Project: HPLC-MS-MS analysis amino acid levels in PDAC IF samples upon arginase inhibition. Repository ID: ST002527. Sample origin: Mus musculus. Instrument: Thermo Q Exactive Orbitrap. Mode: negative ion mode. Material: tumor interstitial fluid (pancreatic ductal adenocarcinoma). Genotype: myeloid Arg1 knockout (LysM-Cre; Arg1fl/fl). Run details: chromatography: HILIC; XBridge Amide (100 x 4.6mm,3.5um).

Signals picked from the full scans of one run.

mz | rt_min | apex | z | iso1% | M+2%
133.0702 | 8.81 | 5.1e5 | - | - | -
389.1334 | 8.81 | 3.6e5 | - | - | -
244.0228 | 8.81 | 2.8e5 | - | - | -
361.1019 | 8.81 | 2.7e5 | - | - | -
146.1100 | 8.81 | 2.6e5 | - | - | -
98.0246 | 8.81 | 2.5e5 | - | - | -
133.0028 | 8.81 | 2.3e5 | - | - | -
89.0555 | 8.81 | 2.1e5 | - | - | -
132.8523 | 8.81 | 2.0e5 | - | - | -
399.0583 | 8.81 | 1.9e5 | - | - | -
84.0458 | 8.81 | 1.3e5 | - | - | -
82.0301 | 8.81 | 1.0e5 | - | - | -
383.0838 | 8.81 | 9.8e4 | - | - | -
272.0540 | 8.81 | 9.5e4 | - | - | -
167.8777 | 8.81 | 9.2e4 | - | - | -
383.1146 | 8.81 | 4.6e4 | - | - | -
156.0051 | 8.81 | 3.9e4 | - | - | -
175.0360 | 8.84 | 9.4e5 | - | - | -
125.0356 | 8.84 | 4.2e5 | - | - | -
330.0711 | 8.84 | 3.9e5 | - | - | -
317.0393 | 8.84 | 3.3e5 | - | - | -
146.0587 | 8.84 | 3.2e5 | - | - | -
227.0649 | 8.84 | 3.2e5 | - | - | -
236.9878 | 8.84 | 2.2e5 | - | - | -
136.0384 | 8.84 | 2.0e5 | - | - | -
134.8946 | 8.84 | 1.5e5 | - | - | -
181.0385 | 8.84 | 1.3e5 | - | - | -
88.9947 | 8.84 | 1.2e5 | - | - | -
133.3307 | 8.84 | 1.1e5 | - | - | -
360.1180 | 8.84 | 1.1e5 | - | - | -
279.0351 | 8.84 | 8.1e4 | - | - | -
222.0982 | 8.84 | 7.8e4 | - | - | -
214.1332 | 8.84 | 5.4e4 | - | - | -
323.0287 | 8.86 | 2.5e5 | - | - | -
118.0542 | 8.86 | 2.3e5 | - | - | -
291.1309 | 8.86 | 2.3e5 | - | - | -
110.9852 | 8.86 | 2.1e5 | - | - | -
429.1047 | 8.86 | 1.8e5 | - | - | -
89.0292 | 8.86 | 1.6e5 | - | - | -
214.0571 | 8.86 | 1.4e5 | - | - | -
158.9118 | 8.86 | 1.4e5 | - | - | -
214.0344 | 8.86 | 1.4e5 | - | - | -
347.0863 | 8.86 | 1.2e5 | - | - | -
189.0404 | 8.86 | 9.7e4 | - | - | -
78.9586 | 8.86 | 9.1e4 | - | - | -
133.7315 | 8.86 | 8.5e4 | - | - | -
132.3030 | 8.86 | 8.3e4 | - | - | -
258.0496 | 8.86 | 8.2e4 | - | - | -
133.1259 | 8.86 | 7.8e4 | - | - | -
208.9857 | 8.86 | 7.0e4 | - | - | -
135.9711 | 8.86 | 6.6e4 | - | - | -
149.9945 | 8.86 | 5.6e4 | - | - | -
213.0168 | 8.86 | 5.5e4 | - | - | -
101.0720 | 8.86 | 5.1e4 | - | - | -
316.0555 | 8.88 | 3.5e5 | - | - | -
303.0237 | 8.88 | 2.9e5 | - | - | -
329.0870 | 8.88 | 2.7e5 | - | - | -
258.0383 | 8.88 | 2.6e5 | - | - | -
136.0372 | 8.88 | 2.3e5 | - | - | -
145.0147 | 8.88 | 2.2e5 | - | - | -
385.0421 | 8.88 | 2.2e5 | - | - | -
398.0738 | 8.88 | 1.8e5 | - | - | -
145.0697 | 8.88 | 1.8e5 | - | - | -
113.0550 | 8.88 | 1.3e5 | - | - | -
218.9944 | 8.88 | 1.2e5 | - | - | -
140.0119 | 8.88 | 1.1e5 | - | - | -
251.9892 | 8.88 | 7.4e4 | - | - | -
192.0232 | 8.88 | 7.4e4 | - | - | -
62.0213 | 8.88 | 7.1e4 | - | - | -
139.0448 | 8.88 | 7.0e4 | - | - | -
136.0434 | 8.88 | 5.9e4 | - | - | -
116.9287 | 8.88 | 4.7e4 | - | - | -
99.0450 | 8.88 | 4.6e4 | - | - | -
94.9807 | 8.88 | 4.6e4 | - | - | -
114.0197 | 8.91 | 4.4e5 | - | - | -
132.0262 | 8.91 | 3.8e5 | - | - | -
230.0070 | 8.91 | 3.3e5 | - | - | -
325.1745 | 8.91 | 3.1e5 | - | - | -
83.0254 | 8.91 | 2.4e5 | - | - | -
394.1616 | 8.91 | 2.1e5 | - | - | -
226.9963 | 8.91 | 1.8e5 | - | - | -
215.0820 | 8.91 | 1.6e5 | - | - | -
198.0175 | 8.91 | 1.2e5 | - | - | -
144.9974 | 8.91 | 1.2e5 | - | - | -
142.9986 | 8.91 | 1.0e5 | - | - | -
354.0117 | 8.91 | 9.5e4 | - | - | -
227.1036 | 8.91 | 8.9e4 | - | - | -
215.0459 | 8.91 | 7.5e4 | - | - | -
123.0201 | 8.91 | 6.5e4 | - | - | -
173.0049 | 8.91 | 6.5e4 | - | - | -
127.0149 | 8.91 | 6.2e4 | - | - | -
126.0309 | 8.91 | 5.6e4 | - | - | -
217.0789 | 8.91 | 4.3e4 | - | - | -
179.0959 | 8.93 | 1.2e5 | - | - | -
137.0359 | 8.93 | 1.1e5 | - | - | -
275.0287 | 8.93 | 8.5e4 | - | - | -
149.0459 | 8.93 | 4.1e4 | - | - | -
89.4171 | 8.93 | 3.8e4 | - | - | -
312.0257 | 8.96 | 6.8e5 | 1 | 9 | -
113.0357 | 8.96 | 6.1e5 | - | - | -
162.0701 | 8.96 | 5.5e5 | - | - | -
134.0473 | 8.96 | 5.4e5 | - | - | -
89.0218 | 8.96 | 5.0e5 | - | - | -
288.0605 | 8.96 | 3.6e5 | - | - | -
359.2180 | 8.96 | 2.8e5 | - | - | -
135.0314 | 8.96 | 2.4e5 | - | - | -
162.0764 | 8.96 | 2.0e5 | - | - | -
363.1304 | 8.96 | 1.9e5 | - | - | -
107.0390 | 8.96 | 1.8e5 | - | - | -
292.0674 | 8.96 | 1.7e5 | - | - | -
233.0301 | 8.96 | 1.5e5 | - | - | -
155.0595 | 8.96 | 1.5e5 | - | - | -
278.0517 | 8.96 | 1.3e5 | - | - | -
350.0988 | 8.96 | 1.3e5 | - | - | -
95.0251 | 8.96 | 1.1e5 | - | - | -
148.0615 | 8.96 | 1.1e5 | - | - | -
154.0688 | 8.96 | 1.1e5 | - | - | -
432.1178 | 8.96 | 9.6e4 | - | - | -
190.0359 | 8.96 | 8.1e4 | - | - | -
274.1771 | 8.96 | 8.0e4 | - | - | -
295.9940 | 8.96 | 7.9e4 | - | - | -
132.0429 | 8.96 | 6.9e4 | - | - | -
169.9860 | 8.96 | 6.6e4 | - | - | -
157.1233 | 8.96 | 5.4e4 | - | - | -
144.1032 | 8.96 | 3.3e4 | - | - | -
178.1020 | 8.98 | 7.8e5 | - | - | -
267.9629 | 8.98 | 5.5e5 | 1 | 6 | 16
172.0018 | 8.98 | 5.5e5 | - | - | -
135.0961 | 8.98 | 4.2e5 | - | - | -
218.1397 | 8.98 | 3.4e5 | - | - | -
180.1025 | 8.98 | 3.3e5 | - | - | -
247.0338 | 8.98 | 3.1e5 | - | - | -
251.0409 | 8.98 | 3.0e5 | - | - | -
124.0404 | 8.98 | 2.6e5 | - | - | -
322.1040 | 8.98 | 2.4e5 | - | - | -
341.0162 | 8.98 | 1.9e5 | - | - | -
253.0374 | 8.98 | 1.7e5 | - | - | -
326.1109 | 8.98 | 1.4e5 | - | - | -
221.0305 | 8.98 | 1.3e5 | - | - | -
365.9407 | 8.98 | 1.2e5 | - | - | -
137.0966 | 8.98 | 1.2e5 | - | - | -
168.0781 | 8.98 | 1.1e5 | - | - | -
274.0446 | 8.98 | 9.3e4 | - | - | -
236.0299 | 8.98 | 8.3e4 | - | - | -
120.0167 | 8.98 | 8.1e4 | - | - | -
272.9734 | 8.98 | 8.1e4 | - | - | -
213.0491 | 8.98 | 7.9e4 | - | - | -
173.0958 | 8.98 | 3.1e4 | - | - | -
229.0231 | 9.00 | 7.7e5 | - | - | -
252.0392 | 9.00 | 4.3e5 | - | - | -
444.0330 | 9.00 | 2.3e5 | - | - | -
265.0749 | 9.00 | 2.2e5 | - | - | -
261.1079 | 9.00 | 2.1e5 | - | - | -
186.0383 | 9.00 | 1.9e5 | - | - | -
397.1740 | 9.00 | 1.8e5 | - | - | -
377.0573 | 9.00 | 1.8e5 | - | - | -
263.0664 | 9.00 | 1.7e5 | - | - | -
299.9894 | 9.00 | 1.7e5 | - | - | -
410.0031 | 9.00 | 1.4e5 | - | - | -
238.8918 | 9.00 | 1.4e5 | - | - | -
281.9788 | 9.00 | 1.3e5 | - | - | -
327.0006 | 9.00 | 1.3e5 | - | - | -
276.0788 | 9.00 | 1.1e5 | - | - | -
438.9934 | 9.00 | 9.9e4 | - | - | -
190.0458 | 9.00 | 9.6e4 | - | - | -
216.0280 | 9.00 | 9.5e4 | - | - | -
187.9967 | 9.00 | 8.1e4 | - | - | -
208.0174 | 9.00 | 8.0e4 | - | - | -
217.0120 | 9.00 | 4.4e4 | - | - | -
263.0485 | 9.00 | 4.2e4 | - | - | -
221.0382 | 9.00 | 4.1e4 | - | - | -
78.9593 | 9.03 | 7.5e4 | - | - | -
177.9679 | 9.03 | 7.4e4 | - | - | -
374.0564 | 9.03 | 3.1e4 | - | - | -
97.9768 | 9.05 | 1.0e5 | - | - | -
156.9750 | 9.05 | 8.5e4 | - | - | -
203.0675 | 9.05 | 7.7e4 | - | - | -
473.0364 | 9.07 | 4.8e5 | - | - | -
261.0503 | 9.07 | 4.4e5 | - | - | -
272.0653 | 9.07 | 4.2e5 | - | - | -
89.0276 | 9.07 | 3.9e5 | 1 | 11 | -
156.9179 | 9.07 | 2.7e5 | - | - | -
157.0034 | 9.07 | 2.5e5 | - | - | -
366.9606 | 9.07 | 2.2e5 | - | - | -
397.9670 | 9.07 | 1.9e5 | - | - | -
424.9776 | 9.07 | 1.1e5 | - | - | -
276.8476 | 9.07 | 9.3e4 | - | - | -
303.9964 | 9.07 | 8.3e4 | - | - | -
263.0772 | 9.07 | 8.3e4 | - | - | -
241.0232 | 9.07 | 7.3e4 | - | - | -
359.0279 | 9.07 | 6.3e4 | - | - | -
495.9437 | 9.07 | 6.1e4 | - | - | -
361.0440 | 9.07 | 6.0e4 | - | - | -
379.9560 | 9.07 | 5.3e4 | - | - | -
351.0150 | 9.07 | 5.2e4 | - | - | -
278.0787 | 9.07 | 4.8e4 | - | - | -
459.0211 | 9.07 | 3.5e4 | - | - | -
88.0434 | 9.07 | 3.4e4 | - | - | -
144.9735 | 9.10 | 5.4e5 | - | - | -
221.0666 | 9.10 | 4.6e5 | 1 | 16 | -
96.9695 | 9.10 | 4.4e5 | - | - | -
268.9833 | 9.10 | 4.3e5 | - | - | -
186.0174 | 9.10 | 4.3e5 | - | - | -
266.9675 | 9.10 | 2.4e5 | - | - | -
157.0111 | 9.10 | 2.3e5 | - | - | -
439.0863 | 9.10 | 2.2e5 | - | - | -
188.9995 | 9.10 | 2.0e5 | - | - | -
404.9171 | 9.10 | 1.7e5 | - | - | -
284.9785 | 9.10 | 1.5e5 | - | - | -
382.9560 | 9.10 | 1.5e5 | - | - | -
370.0428 | 9.10 | 1.5e5 | - | - | -
128.9596 | 9.10 | 1.5e5 | - | - | -
281.0879 | 9.10 | 1.4e5 | - | - | -
172.9858 | 9.10 | 1.4e5 | - | - | -
314.9803 | 9.10 | 1.2e5 | - | - | -
228.0642 | 9.10 | 1.2e5 | - | - | -
475.0348 | 9.10 | 1.2e5 | - | - | -
387.1145 | 9.10 | 1.0e5 | - | - | -
431.1410 | 9.10 | 9.5e4 | - | - | -
156.5852 | 9.10 | 9.1e4 | - | - | -
268.9469 | 9.10 | 9.0e4 | - | - | -
468.0198 | 9.10 | 8.1e4 | - | - | -
157.0168 | 9.10 | 7.9e4 | - | - | -
412.9577 | 9.10 | 7.6e4 | - | - | -
322.0447 | 9.10 | 7.1e4 | - | - | -
156.9627 | 9.10 | 6.8e4 | - | - | -
289.9952 | 9.10 | 6.8e4 | - | - | -
190.0244 | 9.10 | 6.4e4 | - | - | -
485.0913 | 9.10 | 6.1e4 | - | - | -
350.0165 | 9.10 | 6.0e4 | - | - | -
367.9559 | 9.10 | 5.5e4 | - | - | -
226.0124 | 9.10 | 5.4e4 | - | - | -
463.9180 | 9.10 | 5.4e4 | - | - | -
108.9019 | 9.10 | 5.0e4 | - | - | -
447.9942 | 9.10 | 4.8e4 | - | - | -
235.0814 | 9.10 | 4.2e4 | - | - | -
399.9652 | 9.10 | 4.0e4 | - | - | -
396.9842 | 9.10 | 4.0e4 | - | - | -
457.0051 | 9.10 | 3.8e4 | - | - | -
379.0830 | 9.10 | 2.8e4 | - | - | -
499.1069 | 9.12 | 2.0e5 | - | - | -
156.0782 | 9.12 | 9.4e4 | - | - | -
157.9099 | 9.12 | 5.8e4 | - | - | -
180.0877 | 9.12 | 5.6e4 | - | - | -
139.9759 | 9.15 | 1.4e5 | - | - | -
89.0370 | 9.15 | 7.2e4 | - | - | -
94.9251 | 9.15 | 5.0e4 | - | - | -
134.9436 | 9.17 | 6.1e5 | - | - | -
436.9069 | 9.17 | 4.7e5 | - | - | -
156.7831 | 9.17 | 2.2e5 | - | - | -
364.9453 | 9.17 | 2.0e5 | - | - | -
408.9116 | 9.17 | 1.6e5 | - | - | -
230.9234 | 9.17 | 1.4e5 | - | - | -
330.8799 | 9.17 | 1.2e5 | - | - | -
377.0860 | 9.17 | 1.0e5 | - | - | -
428.8756 | 9.17 | 9.9e4 | - | - | -
319.0439 | 9.17 | 8.7e4 | - | - | -
162.9572 | 9.17 | 6.9e4 | - | - | -
480.9322 | 9.17 | 4.8e4 | - | - | -
306.9394 | 9.17 | 4.3e4 | - | - | -
263.0973 | 9.17 | 4.1e4 | - | - | -
270.9815 | 9.17 | 3.4e4 | - | - | -
338.9296 | 9.19 | 9.2e5 | 1 | 9 | 20
240.9522 | 9.19 | 5.4e5 | - | - | -
229.0119 | 9.19 | 4.7e5 | - | - | -
323.0288 | 9.19 | 4.3e5 | - | - | -
157.1973 | 9.19 | 3.8e5 | - | - | -
328.9007 | 9.19 | 2.7e5 | - | - | -
310.9345 | 9.19 | 2.4e5 | - | - | -
356.9407 | 9.19 | 2.1e5 | - | - | -
454.9180 | 9.19 | 1.9e5 | - | - | -
426.8779 | 9.19 | 1.7e5 | - | - | -
160.9927 | 9.19 | 1.6e5 | - | - | -
188.0051 | 9.19 | 1.6e5 | - | - | -
326.9892 | 9.19 | 1.4e5 | - | - | -
330.8980 | 9.19 | 1.4e5 | - | - | -
158.9821 | 9.19 | 1.2e5 | - | - | -
360.9849 | 9.19 | 1.2e5 | - | - | -
438.9047 | 9.19 | 1.1e5 | - | - | -
162.0490 | 9.19 | 9.6e4 | - | - | -
242.9502 | 9.19 | 9.5e4 | - | - | -
88.9942 | 9.19 | 9.2e4 | - | - | -
202.9389 | 9.19 | 7.7e4 | - | - | -
458.9643 | 9.19 | 7.4e4 | - | - | -
199.0016 | 9.19 | 7.4e4 | - | - | -
159.9652 | 9.19 | 6.9e4 | - | - | -
258.9638 | 9.19 | 6.6e4 | - | - | -
232.9207 | 9.19 | 6.5e4 | - | - | -
83.0142 | 9.19 | 4.5e4 | - | - | -
259.0226 | 9.19 | 3.7e4 | - | - | -
97.9769 | 9.22 | 1.7e5 | - | - | -
143.9706 | 9.22 | 1.3e5 | - | - | -
212.0331 | 9.22 | 1.0e5 | - | - | -
438.9450 | 9.22 | 8.3e4 | - | - | -
421.0055 | 9.22 | 8.2e4 | - | - | -
359.0857 | 9.22 | 8.1e4 | - | - | -
241.2173 | 9.22 | 5.1e4 | - | - | -
157.0434 | 9.24 | 5.7e5 | - | - | -
157.0015 | 9.24 | 3.4e5 | - | - | -
324.9537 | 9.24 | 1.2e5 | - | - | -
300.0490 | 9.24 | 1.1e5 | - | - | -
269.2484 | 9.24 | 3.9e4 | - | - | -
322.9556 | 9.26 | 6.8e5 | - | - | -
420.9330 | 9.26 | 4.6e5 | - | - | -
157.0636 | 9.26 | 3.0e5 | - | - | -
312.9264 | 9.26 | 2.6e5 | - | - | -
294.9604 | 9.26 | 1.8e5 | - | - | -
483.1333 | 9.26 | 1.3e5 | - | - | -
410.9047 | 9.26 | 1.3e5 | - | - | -
392.9377 | 9.26 | 1.3e5 | - | - | -
366.9822 | 9.26 | 1.2e5 | - | - | -
422.9313 | 9.26 | 1.0e5 | - | - | -
412.9015 | 9.26 | 5.2e4 | - | - | -
156.9389 | 9.29 | 3.1e5 | - | - | -
269.0044 | 9.29 | 1.4e5 | - | - | -
253.0096 | 9.29 | 1.3e5 | - | - | -
314.9244 | 9.29 | 7.8e4 | - | - | -
224.9782 | 9.31 | 5.3e5 | - | - | -
96.9600 | 9.31 | 2.7e5 | - | - | -
236.0652 | 9.31 | 2.1e5 | - | - | -
394.9299 | 9.31 | 1.2e5 | - | - | -
348.9715 | 9.31 | 7.3e4 | - | - | -
141.0352 | 9.34 | 6.1e5 | - | - | -
296.9526 | 9.34 | 3.0e5 | - | - | -
278.9863 | 9.34 | 2.2e5 | - | - | -
376.9640 | 9.34 | 1.8e5 | - | - | -
298.9500 | 9.34 | 1.3e5 | - | - | -
214.9497 | 9.34 | 1.3e5 | - | - | -
250.9940 | 9.34 | 1.0e5 | - | - | -
396.9276 | 9.34 | 9.0e4 | - | - | -
448.9848 | 9.34 | 9.0e4 | - | - | -
89.0554 | 9.34 | 7.5e4 | - | - | -
190.0456 | 9.34 | 7.3e4 | - | - | -
141.0791 | 9.36 | 8.9e5 | - | - | -
140.9962 | 9.36 | 6.5e5 | - | - | -
404.9590 | 9.36 | 5.9e5 | - | - | -
172.0312 | 9.36 | 2.7e5 | - | - | -
486.9618 | 9.36 | 2.7e5 | - | - | -
212.0904 | 9.36 | 2.2e5 | - | - | -
351.0078 | 9.36 | 2.0e5 | - | - | -
196.0589 | 9.36 | 1.5e5 | - | - | -
380.9530 | 9.36 | 1.5e5 | - | - | -
476.9329 | 9.36 | 1.3e5 | - | - | -
145.0506 | 9.36 | 1.1e5 | - | - | -
223.1437 | 9.36 | 8.4e4 | - | - | -
378.9560 | 9.38 | 3.4e5 | - | - | -
333.0593 | 9.38 | 2.7e5 | - | - | -
406.9570 | 9.38 | 1.1e5 | - | - | -
80.2513 | 9.38 | 6.9e4 | - | - | -
66.0178 | 9.38 | 5.3e4 | - | - | -
156.0278 | 9.41 | 3.7e5 | - | - | -
82.0034 | 9.41 | 3.6e5 | - | - | -
360.9900 | 9.41 | 2.5e5 | - | - | -
442.9928 | 9.41 | 1.6e5 | - | - | -
122.0238 | 9.41 | 7.2e4 | - | - | -
275.0884 | 9.41 | 6.8e4 | - | - | -
141.0060 | 9.43 | 5.9e5 | - | - | -
470.9880 | 9.43 | 5.3e5 | 1 | 11 | -
321.0806 | 9.43 | 2.4e5 | - | - | -
185.0431 | 9.43 | 1.1e5 | - | - | -
222.9811 | 9.43 | 1.0e5 | - | - | -
97.0264 | 9.43 | 1.0e5 | - | - | -
144.0669 | 9.43 | 8.7e4 | - | - | -
141.0076 | 9.45 | 7.7e5 | - | - | -
140.9991 | 9.45 | 7.1e5 | - | - | -
170.0436 | 9.45 | 6.0e5 | - | - | -
223.0054 | 9.45 | 2.3e5 | - | - | -
200.9727 | 9.45 | 2.2e5 | - | - | -
245.0764 | 9.45 | 2.0e5 | - | - | -
460.9590 | 9.45 | 2.0e5 | - | - | -
304.9995 | 9.45 | 1.8e5 | - | - | -
433.0115 | 9.45 | 1.4e5 | - | - | -
311.0151 | 9.45 | 7.2e4 | - | - | -
223.0292 | 9.48 | 5.0e5 | - | - | -
305.0378 | 9.48 | 5.0e5 | - | - | -
140.6728 | 9.48 | 2.5e5 | - | - | -
387.0474 | 9.48 | 2.4e5 | - | - | -
144.0245 | 9.48 | 2.1e5 | - | - | -
225.0616 | 9.48 | 1.5e5 | - | - | -
140.0089 | 9.48 | 9.2e4 | - | - | -
222.0621 | 9.48 | 8.1e4 | - | - | -
102.9567 | 9.48 | 6.8e4 | - | - | -
215.0328 | 9.50 | 1.5e5 | - | - | -
253.0306 | 9.52 | 6.4e5 | - | - | -
198.9754 | 9.52 | 4.5e5 | - | - | -
129.0057 | 9.52 | 1.6e5 | - | - | -
308.0307 | 9.52 | 1.4e5 | - | - | -
140.2378 | 9.52 | 9.6e4 | - | - | -
276.9917 | 9.52 | 6.4e4 | - | - | -
124.0016 | 9.55 | 8.9e5 | - | - | -
280.9786 | 9.55 | 7.0e5 | - | - | -
362.9820 | 9.55 | 6.9e5 | - | - | -
335.0339 | 9.55 | 4.6e5 | 1 | 15 | -
82.0033 | 9.55 | 4.2e5 | - | - | -
417.0371 | 9.55 | 3.0e5 | - | - | -
292.0107 | 9.55 | 3.0e5 | 1 | 32 | -
140.6717 | 9.55 | 2.8e5 | - | - | -
446.9818 | 9.55 | 1.2e5 | - | - | -
198.0750 | 9.57 | 2.5e5 | - | - | -
155.0324 | 9.57 | 1.7e5 | - | - | -
